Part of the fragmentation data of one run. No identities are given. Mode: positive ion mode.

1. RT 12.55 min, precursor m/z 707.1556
184.072 [1000] | 357.065 [511] | 597.490 [380] | 593.463 [300] | 607.397 [297] | 551.336 [285] | 134.980 [280] | 356.069 [276] | 705.456 [249] | 185.080 [207] | 285.019 [204] | 594.457 [204] | 495.268 [191] | 598.489 [184] | 359.032 [177] | 355.073 [163] | 593.426 [147] | 439.206 [146] | 225.062 [145] | 81.070 [134] | 361.033 [130] | 300.061 [125] | 223.062 [122] | 358.070 [115] | 431.089 [115] | 119.096 [112] | 373.101 [110] | 199.148 [109] | 337.271 [105] | 154.077 [104] | 495.165 [100] | 112.995 [94] | 252.188 [93] | 430.099 [93]

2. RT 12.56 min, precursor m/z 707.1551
184.071 [1000] | 357.070 [634] | 299.058 [597] | 360.029 [540] | 134.982 [485] | 495.270 [466] | 355.071 [432] | 301.061 [378] | 361.025 [372] | 356.068 [340] | 225.046 [317] | 286.015 [301] | 223.063 [297] | 343.016 [292] | 287.007 [285] | 167.054 [284] | 285.011 [262] | 593.456 [261] | 300.065 [255] | 358.066 [240] | 432.096 [238] | 705.439 [221] | 362.031 [207] | 431.081 [198] | 607.378 [194] | 594.459 [191] | 297.081 [183] | 551.325 [178] | 185.075 [163] | 427.216 [156] | 283.049 [155] | 359.033 [154] | 302.057 [149] | 597.503 [146] | 373.101 [139] | 95.086 [133]

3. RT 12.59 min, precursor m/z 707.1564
357.068 [1000] | 356.070 [566] | 361.026 [557] | 355.068 [493] | 301.060 [465] | 223.063 [443] | 184.073 [403] | 299.062 [393] | 358.068 [351] | 300.062 [333] | 360.030 [329] | 359.028 [296] | 225.043 [281] | 286.006 [280] | 224.063 [270] | 287.005 [265] | 285.011 [256] | 167.054 [251] | 431.090 [250] | 362.024 [162] | 593.451 [156] | 297.086 [142] | 372.096 [141] | 373.106 [129] | 149.045 [126] | 594.467 [123] | 432.081 [121] | 551.325 [117] | 429.084 [115] | 495.265 [109] | 227.038 [104] | 283.052 [103] | 341.014 [95] | 597.481 [89] | 374.099 [86] | 607.393 [84]

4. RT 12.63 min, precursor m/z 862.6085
264.269 [1000] | 520.509 [374] | 265.271 [209] | 282.279 [129] | 521.507 [120] | 252.267 [99] | 502.502 [83] | 844.620 [42] | 256.265 [30] | 503.502 [30] | 504.508 [29] | 266.269 [28] | 247.239 [25] | 522.520 [25] | 283.279 [21]

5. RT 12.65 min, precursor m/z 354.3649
284.294 [1000] | 285.295 [133] | 102.091 [125] | 158.156 [107] | 159.158 [84] | 173.166 [78]

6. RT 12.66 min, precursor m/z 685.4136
571.471 [1000] | 264.265 [693] | 359.031 [635] | 237.225 [587] | 572.487 [519] | 261.223 [491] | 356.082 [340] | 355.072 [317] | 149.133 [312] | 112.997 [310] | 219.209 [270] | 209.075 [262] | 97.100 [244] | 429.082 [237] | 137.132 [219] | 223.069 [219] | 355.269 [217] | 573.490 [214] | 169.025 [207] | 309.140 [204] | 233.223 [199]

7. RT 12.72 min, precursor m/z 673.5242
355.262 [1000] | 309.257 [641] | 337.252 [445] | 245.155 [390] | 356.263 [244] | 227.142 [163] | 310.262 [157] | 149.131 [144] | 338.256 [104] | 145.102 [95] | 373.275 [94] | 357.271 [79] | 319.243 [70] | 135.114 [69] | 184.068 [65] | 147.116 [65] | 215.180 [62] | 309.220 [61] | 241.152 [60] | 273.183 [56] | 247.166 [55] | 213.164 [53] | 191.143 [52] | 246.156 [51] | 221.151 [50] | 255.172 [48] | 201.164 [46] | 177.164 [46] | 243.214 [45] | 261.189 [43] | 209.137 [42] | 259.165 [39] | 265.246 [38] | 673.516 [37] | 247.242 [35] | 245.121 [34]

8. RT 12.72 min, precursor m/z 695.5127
695.520 [1000] | 552.530 [91] | 573.482 [62] | 323.264 [53] | 395.255 [45] | 693.442 [38] | 123.041 [36] | 415.317 [36] | 331.120 [31] | 332.218 [29] | 262.253 [28] | 190.895 [28] | 264.266 [28] | 329.158 [27] | 337.274 [27] | 571.489 [26]

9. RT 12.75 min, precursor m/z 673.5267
355.262 [1000] | 309.257 [584] | 337.251 [417] | 356.266 [278] | 245.153 [188] | 310.260 [123] | 215.180 [104] | 338.256 [95] | 319.241 [87] | 199.147 [85] | 145.100 [85] | 357.276 [85] | 227.143 [80] | 265.253 [76] | 125.095 [63] | 149.131 [62] | 373.272 [61] | 163.146 [52] | 201.163 [47] | 241.158 [44] | 147.115 [43] | 159.114 [43] | 213.164 [42] | 161.133 [35] | 247.239 [35] | 246.155 [35] | 247.169 [34] | 327.269 [33] | 105.068 [32] | 189.160 [30] | 146.102 [30] | 255.176 [29] | 216.184 [26] | 273.183 [25] | 227.181 [25] | 229.155 [25]

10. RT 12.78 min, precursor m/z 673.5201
355.262 [1000] | 309.257 [658] | 337.253 [373] | 356.266 [220] | 310.259 [151] | 357.277 [130] | 245.151 [124] | 184.073 [104] | 149.131 [81] | 227.142 [81] | 319.246 [65] | 199.143 [63] | 201.160 [62] | 255.173 [60] | 161.130 [59] | 125.095 [57] | 163.150 [56] | 247.241 [55] | 259.170 [55] | 145.100 [54] | 215.178 [50] | 189.162 [48] | 213.161 [46] | 159.118 [46] | 227.175 [46] | 293.227 [44] | 135.116 [44] | 255.214 [44] | 187.145 [43] | 283.264 [42] | 373.273 [42] | 338.259 [40] | 297.221 [39] | 358.278 [38] | 190.168 [36] | 203.179 [34]

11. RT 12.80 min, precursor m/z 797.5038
519.293 [1000] | 184.070 [649] | 520.295 [251] | 335.252 [160] | 538.520 [155] | 261.218 [117] | 147.116 [110] | 521.288 [97] | 146.093 [96] | 629.470 [93] | 190.903 [89] | 497.311 [88] | 538.428 [75] | 133.103 [73] | 201.080 [72]

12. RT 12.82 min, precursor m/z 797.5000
519.292 [1000] | 184.073 [278] | 520.295 [275] | 335.254 [80] | 497.304 [72] | 521.300 [53] | 538.523 [51] | 95.086 [51] | 97.023 [50] | 520.222 [45] | 145.043 [39] | 519.357 [37] | 337.275 [31] | 197.073 [30] | 185.040 [30] | 201.129 [28] | 336.265 [27] | 217.166 [27] | 87.097 [26]

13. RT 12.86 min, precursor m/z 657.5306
357.278 [1000] | 261.183 [175] | 358.281 [175] | 149.132 [146] | 201.167 [103] | 265.245 [97] | 215.180 [81] | 135.116 [80] | 177.161 [78] | 175.148 [77] | 249.186 [77] | 137.090 [76] | 216.178 [68] | 247.243 [68] | 161.134 [68] | 263.201 [66] | 283.256 [65] | 359.290 [63] | 147.119 [63] | 109.099 [61] | 275.201 [60] | 207.137 [60] | 247.172 [59] | 321.241 [59] | 185.092 [58] | 339.272 [58] | 189.160 [57] | 243.224 [53] | 161.055 [51] | 163.155 [51] | 225.164 [51] | 229.199 [50] | 185.157 [49] | 250.187 [49] | 247.065 [44] | 123.039 [43]

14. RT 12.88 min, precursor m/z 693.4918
321.239 [1000] | 396.252 [650] | 395.250 [637] | 552.547 [591] | 691.492 [582] | 282.283 [435] | 508.505 [422] | 105.068 [409] | 284.805 [359] | 277.132 [354] | 435.281 [354] | 527.248 [350] | 322.243 [334]

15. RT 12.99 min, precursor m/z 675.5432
357.279 [1000] | 358.282 [212] | 133.098 [141] | 247.167 [103] | 215.180 [82] | 275.204 [81] | 184.072 [78] | 235.171 [69] | 121.103 [66] | 135.115 [66] | 221.152 [63] | 339.265 [61] | 283.260 [60] | 175.146 [54] | 249.188 [52] | 229.197 [51] | 147.113 [50] | 265.250 [47] | 243.212 [46] | 119.084 [44] | 189.165 [44] | 673.499 [43] | 181.121 [42] | 193.125 [41] | 179.102 [40] | 217.195 [38] | 359.285 [38] | 175.111 [37] | 203.172 [37] | 235.136 [36] | 201.165 [35] | 209.074 [35] | 167.104 [35] | 248.171 [35] | 161.094 [35] | 261.185 [33]

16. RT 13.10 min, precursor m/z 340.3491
338.337 [1000] | 107.081 [955] | 95.084 [914] | 149.132 [717] | 121.100 [699] | 97.061 [676] | 139.115 [676] | 135.118 [662] | 102.085 [630] | 100.074 [571] | 296.332 [557] | 97.099 [553] | 303.306 [479] | 81.063 [471] | 93.068 [425] | 91.052 [393] | 110.106 [384] | 125.095 [375] | 111.080 [370]

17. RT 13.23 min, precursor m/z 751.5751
357.280 [1000] | 358.282 [395] | 647.424 [139] | 221.153 [107] | 339.268 [105] | 215.179 [80] | 359.288 [75] | 275.197 [70] | 121.100 [66] | 175.148 [62] | 147.117 [61] | 181.120 [56] | 249.186 [56] | 229.196 [55] | 247.169 [54] | 203.174 [49] | 195.140 [45] | 135.113 [43] | 709.371 [43] | 189.167 [39] | 193.156 [39] | 125.094 [38] | 749.479 [37] | 271.204 [37] | 158.965 [36] | 193.123 [36] | 440.224 [36] | 223.166 [35] | 301.198 [35] | 105.068 [34] | 355.285 [34]

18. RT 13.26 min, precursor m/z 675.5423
357.278 [1000] | 358.281 [266] | 339.267 [143] | 265.252 [109] | 247.167 [85] | 311.275 [78] | 283.264 [72] | 321.255 [72] | 261.185 [70] | 195.137 [69] | 175.147 [69] | 275.197 [66] | 149.131 [63] | 215.180 [61] | 193.121 [60] | 221.154 [57] | 163.145 [53] | 135.116 [47] | 177.164 [47] | 247.242 [47] | 161.132 [44] | 147.117 [43] | 189.162 [41] | 207.138 [41] | 243.210 [38] | 235.170 [36] | 359.283 [35] | 249.184 [35] | 201.163 [33] | 109.099 [32] | 340.274 [29] | 95.084 [29] | 121.100 [25] | 322.262 [25] | 263.201 [24] | 243.174 [24]

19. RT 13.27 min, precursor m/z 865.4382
697.535 [1000] | 698.538 [327] | 699.544 [124] | 323.250 [50] | 397.271 [41] | 190.903 [41] | 354.161 [39] | 211.096 [33] | 108.089 [32] | 324.260 [26] | 162.912 [25] | 406.204 [23]

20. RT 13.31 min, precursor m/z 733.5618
357.276 [1000] | 359.296 [314] | 358.281 [204] | 621.484 [190] | 599.504 [132] | 195.138 [124] | 149.131 [118] | 247.167 [99] | 221.154 [98] | 134.979 [86] | 622.492 [85] | 95.083 [84] | 360.297 [78] | 163.146 [70] | 184.069 [67] | 263.199 [66] | 161.135 [62] | 261.184 [61] | 339.267 [60] | 107.083 [59] | 135.112 [59] | 229.188 [56] | 215.182 [52] | 275.201 [51] | 341.286 [50] | 249.182 [47] | 191.144 [46] | 245.228 [46] | 321.258 [44] | 223.171 [42] | 237.186 [42] | 177.161 [41] | 323.275 [40] | 412.290 [40] | 189.168 [38] | 209.152 [37]

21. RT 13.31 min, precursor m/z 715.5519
357.278 [1000] | 359.296 [782] | 163.147 [304] | 358.280 [304] | 195.138 [242] | 209.153 [149] | 221.153 [144] | 360.293 [140] | 600.515 [136] | 135.116 [134] | 149.136 [130] | 203.182 [130] | 715.559 [124] | 181.120 [119] | 313.272 [118] | 263.200 [116] | 573.482 [114] | 95.086 [112] | 123.114 [101] | 249.186 [101] | 189.169 [100] | 261.188 [95] | 250.186 [92] | 109.103 [90] | 323.275 [89] | 107.085 [87] | 264.201 [87] | 184.075 [87] | 219.174 [85] | 161.100 [82] | 217.201 [79] | 235.169 [76] | 599.499 [76] | 205.158 [73] | 601.506 [69] | 175.143 [68]

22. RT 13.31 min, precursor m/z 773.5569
773.568 [1000] | 184.072 [160] | 415.277 [133] | 599.513 [70] | 342.273 [59] | 357.279 [56] | 600.508 [51] | 137.059 [47] | 415.234 [38] | 434.299 [37] | 606.420 [34] | 313.271 [32] | 485.194 [31] | 358.262 [30] | 326.216 [30]

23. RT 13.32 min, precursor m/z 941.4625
773.567 [1000] | 774.574 [520] | 775.590 [143] | 895.484 [60] | 896.477 [55] | 773.473 [48] | 415.281 [41] | 773.421 [38] | 151.086 [33] | 468.264 [33]

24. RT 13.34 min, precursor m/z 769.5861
357.280 [1000] | 359.292 [268] | 358.280 [169] | 195.139 [107] | 184.072 [104] | 415.279 [89] | 357.229 [75] | 203.181 [72] | 360.307 [62] | 716.576 [61] | 221.155 [60] | 149.130 [59] | 323.272 [54] | 185.137 [53] | 341.285 [53] | 599.513 [51] | 715.572 [49] | 201.164 [48] | 137.133 [43] | 413.202 [39] | 135.116 [39] | 119.083 [38] | 99.038 [37] | 120.090 [37] | 249.180 [37] | 600.508 [37] | 251.122 [36] | 175.117 [36] | 190.125 [35] | 191.182 [35]

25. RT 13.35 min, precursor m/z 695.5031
321.241 [1000] | 581.288 [201] | 322.243 [191] | 190.903 [163] | 137.057 [134] | 159.113 [122] | 313.256 [112] | 470.175 [108] | 239.132 [104] | 525.249 [100] | 582.300 [99] | 535.302 [95] | 573.487 [95] | 95.084 [90] | 133.104 [88] | 353.186 [84] | 469.192 [83] | 175.147 [82] | 249.109 [78] | 347.140 [72] | 79.055 [70]

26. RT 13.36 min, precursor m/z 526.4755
236.236 [1000] | 224.236 [202] | 237.243 [169] | 254.248 [114] | 264.266 [30] | 121.065 [27] | 209.077 [25] | 163.073 [25] | 255.255 [24] | 297.097 [23] | 511.354 [23] | 251.119 [22]

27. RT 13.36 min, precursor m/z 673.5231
357.277 [1000] | 299.258 [469] | 281.246 [173] | 358.280 [149] | 253.254 [144] | 311.272 [143] | 141.125 [112] | 339.272 [112] | 671.544 [101] | 261.178 [97] | 300.261 [96] | 670.549 [90] | 135.116 [87] | 147.116 [87] | 161.134 [86] | 275.203 [84] | 321.254 [81] | 282.256 [75] | 175.149 [70] | 247.170 [67] | 193.120 [64] | 123.113 [63] | 243.210 [63] | 199.169 [63] | 235.244 [63] | 245.222 [63] | 195.139 [60] | 151.111 [58] | 149.117 [56] | 101.057 [53] | 246.229 [51] | 263.211 [49] | 358.239 [48] | 184.073 [46] | 201.166 [46] | 165.126 [42]

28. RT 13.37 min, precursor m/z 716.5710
416.317 [1000] | 323.273 [463] | 417.318 [405] | 341.284 [384] | 357.277 [317] | 342.289 [195] | 359.295 [159] | 324.274 [112] | 135.116 [89] | 149.131 [85] | 213.161 [85] | 266.177 [78] | 163.150 [76] | 358.290 [74] | 189.163 [66] | 227.170 [66] | 243.208 [64] | 203.178 [63] | 573.489 [62] | 257.227 [61] | 233.185 [60] | 283.269 [60] | 418.329 [59] | 147.112 [59] | 360.298 [57] | 177.161 [54] | 121.099 [53] | 320.219 [53] | 716.570 [50] | 245.186 [49] | 212.126 [47] | 261.183 [47] | 177.125 [47] | 217.191 [47] | 133.099 [45] | 334.238 [44]

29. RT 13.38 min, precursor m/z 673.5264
357.280 [1000] | 299.256 [739] | 358.279 [239] | 281.248 [235] | 263.241 [229] | 253.252 [225] | 339.268 [184] | 245.226 [170] | 141.126 [160] | 147.115 [159] | 300.268 [147] | 261.181 [141] | 311.270 [141] | 321.257 [138] | 247.168 [131] | 221.156 [121] | 215.176 [110] | 163.144 [107] | 119.083 [105] | 161.133 [96] | 149.125 [91] | 193.119 [90] | 133.096 [82] | 216.184 [80] | 275.195 [78] | 107.084 [75] | 123.113 [72] | 177.164 [71] | 671.496 [67] | 95.086 [66] | 139.111 [64] | 249.184 [64] | 181.082 [62] | 233.153 [61] | 235.170 [60] | 211.160 [59]

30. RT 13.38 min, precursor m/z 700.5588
264.268 [1000] | 252.267 [198] | 282.277 [171] | 265.269 [161] | 573.489 [117] | 184.072 [113] | 520.513 [76] | 119.085 [57] | 261.220 [55] | 521.518 [55] | 502.499 [50] | 574.501 [48] | 283.277 [39] | 266.270 [33] | 683.566 [32] | 697.539 [30] | 256.262 [23] | 239.234 [22] | 240.242 [21]

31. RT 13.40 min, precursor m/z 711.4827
599.498 [1000] | 263.237 [286] | 600.505 [232] | 663.448 [218] | 169.029 [194] | 607.384 [182] | 337.271 [174] | 121.102 [163] | 495.260 [158] | 551.333 [155] | 439.201 [151] | 601.513 [136] | 608.397 [130] | 708.559 [122] | 711.487 [120] | 161.133 [119] | 552.323 [115] | 496.261 [113] | 133.103 [85] | 177.161 [84] | 147.118 [82] | 119.080 [74] | 177.121 [70] | 149.135 [69] | 497.268 [68] | 95.080 [67] | 181.154 [65] | 664.458 [64] | 501.393 [59] | 98.068 [55] | 245.224 [54] | 255.167 [54] | 138.142 [53] | 598.486 [53] | 215.179 [52] | 246.223 [51]

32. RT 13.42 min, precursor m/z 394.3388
134.094 [1000] | 322.253 [460] | 251.168 [189] | 323.255 [146] | 209.072 [140] | 95.085 [123]

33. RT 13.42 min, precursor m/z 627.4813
624.031 [1000] | 266.246 [329] | 625.039 [307] | 145.061 [246] | 237.220 [189] | 312.248 [92] | 542.007 [92] | 294.248 [84] | 237.108 [80] | 312.307 [79] | 478.004 [76] | 356.225 [76] | 479.988 [72] | 395.950 [61] | 476.998 [58] | 238.216 [56] | 295.110 [56] | 623.916 [56] | 123.036 [55] | 543.020 [54] | 623.035 [54] | 149.046 [53] | 239.231 [50] | 93.069 [48] | 349.226 [48] | 540.987 [48] | 238.266 [48] | 457.984 [47] | 249.217 [45] | 381.273 [45] | 250.002 [45] | 393.989 [45] | 299.243 [44]

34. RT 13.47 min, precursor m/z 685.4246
685.434 [1000] | 573.488 [141] | 121.099 [113] | 571.476 [107] | 195.001 [89] | 574.474 [82] | 173.134 [78] | 253.105 [74] | 95.079 [67] | 181.091 [67] | 572.472 [63] | 159.119 [59] | 160.043 [54] | 123.118 [54] | 237.075 [52] | 368.175 [52] | 145.099 [46]

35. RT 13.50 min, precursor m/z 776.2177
355.069 [1000] | 299.061 [651] | 356.069 [411] | 359.028 [390] | 223.064 [386] | 285.011 [210] | 225.044 [165] | 357.065 [142] | 371.101 [136] | 300.062 [121] | 415.037 [114] | 429.089 [112] | 373.082 [104] | 341.019 [104] | 281.052 [101] | 297.078 [93] | 266.998 [89] | 431.090 [88] | 224.065 [83] | 360.033 [80] | 503.109 [77] | 445.121 [73] | 430.098 [72] | 184.070 [66] | 361.030 [64] | 301.058 [62] | 239.094 [56] | 342.019 [51] | 372.101 [47] | 286.014 [47] | 269.000 [42] | 287.011 [42] | 381.186 [41] | 115.965 [40] | 446.123 [39] | 167.044 [38]

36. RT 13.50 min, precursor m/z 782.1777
184.073 [1000] | 782.184 [113] | 185.076 [55]

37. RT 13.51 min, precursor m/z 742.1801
299.061 [1000] | 359.027 [474] | 167.054 [334] | 239.096 [283] | 300.063 [280] | 225.043 [247] | 415.032 [228] | 281.049 [181] | 361.026 [171] | 355.071 [166] | 344.976 [150] | 360.026 [148] | 149.044 [136] | 341.021 [128] | 301.059 [119] | 429.091 [105] | 147.063 [80] | 416.029 [77] | 221.082 [72] | 356.069 [72] | 285.012 [69] | 184.073 [67] | 240.098 [66] | 345.981 [65] | 282.053 [54] | 283.036 [53] | 417.032 [52] | 343.009 [49] | 346.973 [48] | 283.059 [48] | 226.051 [40] | 430.089 [40] | 267.001 [37] | 503.104 [36] | 207.033 [32] | 326.967 [30]

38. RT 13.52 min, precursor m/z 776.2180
355.070 [1000] | 299.062 [538] | 359.028 [441] | 285.010 [320] | 223.064 [318] | 356.068 [312] | 429.089 [232] | 371.102 [218] | 225.044 [214] | 357.065 [190] | 300.062 [134] | 167.053 [118] | 360.029 [115] | 281.050 [113] | 372.101 [95] | 373.092 [84] | 286.010 [81] | 341.019 [80] | 301.059 [77] | 297.081 [71] | 361.026 [70] | 430.094 [70] | 224.063 [66] | 266.995 [65] | 415.041 [61] | 431.086 [59] | 445.118 [59] | 149.046 [43] | 287.012 [42] | 226.047 [41] | 239.098 [41] | 303.022 [39] | 342.998 [36] | 282.055 [31] | 298.077 [31] | 374.082 [28]

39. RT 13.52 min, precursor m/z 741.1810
299.061 [1000] | 359.029 [531] | 239.096 [401] | 167.055 [350] | 225.041 [305] | 300.061 [300] | 415.036 [239] | 281.051 [236] | 149.043 [185] | 355.070 [174] | 344.975 [173] | 360.027 [166] | 301.059 [127] | 361.029 [121] | 341.018 [118] | 285.009 [116] | 221.085 [84] | 147.066 [71] | 282.049 [71] | 416.041 [69] | 429.090 [67] | 240.096 [67] | 417.035 [56] | 356.068 [55] | 345.976 [54] | 286.008 [51] | 168.056 [49] | 241.093 [47] | 342.998 [43] | 346.971 [43] | 226.045 [42] | 267.000 [37] | 342.016 [37] | 326.959 [36] | 302.057 [33] | 283.041 [32]

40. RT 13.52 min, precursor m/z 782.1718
184.073 [1000] | 357.067 [58] | 356.072 [47] | 185.077 [43] | 358.069 [38] | 355.074 [37] | 223.064 [34] | 299.063 [28] | 301.055 [28]

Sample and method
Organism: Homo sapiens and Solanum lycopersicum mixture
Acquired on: maXis
Sample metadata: extract: 70/30 methanol/water, SPE Oasis HLB; serum percent: 50; material: mixture of human serum (NIST SRM 1950), human fecal extracts and tomato seedling extract
Dataset: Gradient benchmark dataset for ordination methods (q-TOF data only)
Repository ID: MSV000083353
